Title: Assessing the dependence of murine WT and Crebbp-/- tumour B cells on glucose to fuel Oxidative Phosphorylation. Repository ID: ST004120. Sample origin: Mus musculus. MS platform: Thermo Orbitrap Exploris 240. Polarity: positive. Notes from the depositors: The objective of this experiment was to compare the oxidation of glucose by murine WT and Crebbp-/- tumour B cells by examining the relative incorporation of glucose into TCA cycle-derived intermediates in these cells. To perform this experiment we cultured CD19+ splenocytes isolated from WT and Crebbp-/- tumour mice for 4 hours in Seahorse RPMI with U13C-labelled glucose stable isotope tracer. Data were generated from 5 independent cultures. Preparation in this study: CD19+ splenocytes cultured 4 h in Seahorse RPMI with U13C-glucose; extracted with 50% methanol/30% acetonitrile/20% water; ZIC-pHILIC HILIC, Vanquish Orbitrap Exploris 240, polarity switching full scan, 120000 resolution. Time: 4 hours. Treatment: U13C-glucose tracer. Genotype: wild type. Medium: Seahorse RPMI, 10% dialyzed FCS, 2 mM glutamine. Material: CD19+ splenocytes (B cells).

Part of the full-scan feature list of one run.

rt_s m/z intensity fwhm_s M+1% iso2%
1148 212.053 5.8e4 17 - -
1148 343.164 5.8e4 10 - -
1148 175.133 5.4e4 25 - -
1148 172.097 5.1e4 11 - -
1148 371.237 5.0e4 22 - -
1148 375.938 4.4e4 23 - -
1149 445.165 9.1e5 21 16 8
1149 194.118 8.9e5 28 - -
1149 212.033 1.5e5 33 - -
1149 356.006 1.0e5 53 - -
1149 284.197 5.9e4 19 - -
1149 234.918 4.5e4 13 - -
1150 128.954 2.0e5 27 - -
1151 339.621 1.3e5 22 - -
1151 482.363 7.0e4 15 - -
1151 212.109 6.4e4 32 - -
1151 293.222 5.2e4 19 - -
1151 144.927 4.4e4 21 - -
1152 328.202 2.0e5 18 - -
1152 227.200 1.7e5 17 27 -
1152 149.023 1.5e5 15 - -
1152 213.185 1.3e5 20 - -
1152 199.169 1.3e5 21 - -
1152 526.432 1.3e5 20 - -
1152 313.191 1.1e5 20 - -
1152 570.458 1.1e5 19 - -
1152 304.248 1.0e5 16 - -
1152 286.238 8.8e4 20 - -
1152 251.201 7.9e4 15 - -
1152 214.102 7.1e4 12 - -
1152 277.155 6.8e4 15 - -
1152 281.248 6.7e4 19 - -
1152 282.279 6.4e4 15 - -
1152 554.176 6.1e4 21 - -
1152 253.253 5.6e4 16 - -
1152 245.175 5.6e4 7 - -
1152 257.153 5.5e4 13 - -
1152 628.195 5.2e4 16 - -
1152 168.946 5.0e4 24 - -
1152 205.086 4.9e4 10 - -
1152 333.300 4.8e4 9 - -
1152 227.103 4.6e4 16 - -
1152 215.164 4.5e4 24 - -
1153 327.008 8.0e5 15 9 92
1153 365.207 5.6e5 21 21 -
1153 279.159 3.5e5 17 19 -
1153 336.326 3.3e5 15 23 -
1153 353.207 3.1e5 17 - -
1153 406.222 2.7e5 20 25 -
1153 269.248 2.6e5 17 - -
1153 438.379 2.4e5 18 26 -
1153 372.347 2.3e5 17 22 -
1153 331.002 2.3e5 17 - -
1153 343.154 2.3e5 11 - -
1153 297.160 2.2e5 22 22 -
1153 163.075 2.2e5 19 - -
1153 350.327 2.1e5 17 - -
1153 370.234 2.0e5 22 - -
1153 220.133 1.9e5 17 22 -
1153 241.216 1.9e5 17 - -
1153 360.181 1.8e5 12 - -
1153 255.232 1.8e5 16 - -
1153 482.405 1.7e5 13 30 -
1153 261.160 1.5e5 21 - -
1153 243.149 1.5e5 18 - -
1153 408.368 1.5e5 17 - -
1153 278.212 1.4e5 15 - -
1153 297.242 1.4e5 10 - -
1153 284.295 1.3e5 12 - -
1153 496.421 1.3e5 13 27 -
1153 380.337 1.2e5 11 - -
1153 364.342 1.2e5 15 - -
1153 424.363 1.1e5 19 - -
1153 306.300 1.1e5 10 - -
1153 280.263 1.1e5 16 - -
1153 329.211 1.1e5 16 - -
1153 311.294 1.1e5 12 - -
1153 297.279 1.1e5 15 - -
1153 354.337 1.1e5 16 - -
1153 423.249 1.0e5 17 - -
1153 540.447 9.8e4 9 - -
1153 272.258 9.7e4 10 - -
1153 428.276 9.4e4 17 - -
1153 288.253 9.2e4 16 - -
1153 229.180 9.2e4 16 - -
1153 340.357 9.0e4 14 - -
1153 336.311 9.0e4 15 - -
1153 616.288 8.3e4 15 - -
1153 370.332 7.9e4 9 - -
1153 242.211 7.9e4 9 - -
1153 258.206 7.7e4 19 - -
1153 223.169 7.5e4 16 - -
1153 330.218 7.4e4 17 - -
1153 325.274 6.8e4 9 - -
1153 271.227 6.8e4 23 - -
1153 294.206 6.6e4 17 - -
1153 421.233 6.5e4 20 - -
1153 265.216 6.2e4 18 - -
1153 244.154 6.1e4 14 - -
1153 311.164 6.0e4 19 - -
1153 285.242 5.9e4 15 - -
1153 300.253 5.9e4 22 - -
1153 358.163 5.7e4 24 - -
1153 600.469 5.7e4 21 - -
1153 182.118 5.7e4 19 - -
1153 244.227 5.5e4 15 - -
1153 584.473 5.4e4 19 - -
1153 259.169 5.3e4 17 - -
1153 257.211 5.1e4 18 - -
1153 238.180 5.1e4 19 - -
1153 354.191 4.8e4 10 - -
1153 433.331 4.7e4 15 - -
1153 339.264 4.7e4 10 - -
1153 259.190 4.5e4 13 - -
1153 333.153 4.4e4 10 - -
1153 107.070 4.4e4 21 - -
1154 391.284 6.0e5 17 30 -
1154 610.184 5.1e5 18 - -
1154 371.316 3.1e5 16 - -
1154 425.362 3.1e5 19 36 -
1154 419.316 2.7e5 17 35 -
1154 394.353 2.4e5 17 27 -
1154 208.170 2.2e5 17 - -
1154 680.481 2.0e5 14 - -
1154 250.178 2.0e5 16 - -
1154 256.227 1.9e5 15 - -
1154 315.123 1.8e5 17 - -
1154 211.169 1.7e5 20 - -
1154 283.263 1.6e5 9 - -
1154 275.175 1.6e5 16 - -
1154 236.201 1.4e5 16 - -
1154 269.211 1.4e5 13 - -
1154 296.052 1.4e5 22 - -
1154 352.321 1.3e5 16 - -
1154 149.060 1.2e5 18 - -
1154 193.159 1.2e5 21 - -
1154 452.395 1.2e5 17 - -
1154 388.342 1.2e5 15 - -
1154 166.975 1.1e5 27 - -
1154 243.207 1.1e5 18 - -
1154 314.269 1.1e5 16 - -
1154 234.185 1.0e5 18 - -
1154 413.266 9.7e4 14 - -
1154 388.212 9.4e4 16 - -
1154 222.149 9.4e4 16 - -
1154 256.264 9.1e4 16 - -
1154 468.390 8.7e4 20 - -
1154 614.484 8.7e4 19 - -
1154 300.290 7.9e4 17 - -
1154 161.096 7.8e4 11 - -
1154 330.264 7.6e4 20 - -
1154 299.258 7.4e4 19 - -
1154 335.158 7.3e4 24 - -
1154 239.200 7.2e4 17 - -
1154 512.416 7.2e4 18 - -
1154 279.232 7.0e4 14 - -
1154 272.222 6.7e4 21 - -
1154 420.332 6.6e4 9 - -
1154 328.321 6.6e4 12 - -
1154 289.274 6.4e4 16 - -
1154 177.055 6.3e4 22 - -
1154 492.324 5.8e4 18 - -
1154 334.311 5.7e4 9 - -
1154 258.243 5.6e4 16 - -
1154 339.326 5.4e4 19 - -
1154 355.368 5.3e4 6 - -
1154 317.186 5.0e4 20 - -
1154 441.298 4.7e4 20 - -
1154 389.112 4.7e4 16 - -
1154 223.096 4.6e4 16 - -
1154 166.086 4.4e4 8 - -
1154 658.510 4.3e4 22 - -
1155 684.203 4.8e5 15 63 -
1155 172.133 2.9e5 20 - -
1155 316.285 2.7e5 17 24 -
1155 312.326 2.0e5 15 20 -
1155 298.274 1.9e5 15 - -
1155 612.181 1.6e5 15 37 -
1155 256.059 1.5e5 29 - -
1155 316.188 1.4e5 15 - -
1155 421.174 1.4e5 22 - -
1155 342.218 1.2e5 19 - -
1155 286.201 1.1e5 21 - -
1155 257.165 1.1e5 16 - -
1155 267.232 9.2e4 11 - -
1155 663.454 8.2e4 13 - -
1155 222.185 7.9e4 19 - -
1155 286.274 7.3e4 17 - -
1155 301.180 6.7e4 17 - -
1155 362.023 6.1e4 21 - -
1155 279.093 6.1e4 18 - -
1155 283.165 6.0e4 23 - -
1155 426.189 5.4e4 19 - -
1155 295.263 5.2e4 18 - -
1155 328.285 5.1e4 8 - -
1155 195.123 5.1e4 21 - -
1155 335.197 4.4e4 22 - -
1156 214.180 1.8e5 19 - -
1156 200.165 1.1e5 18 - -
1156 329.154 8.3e4 9 - -
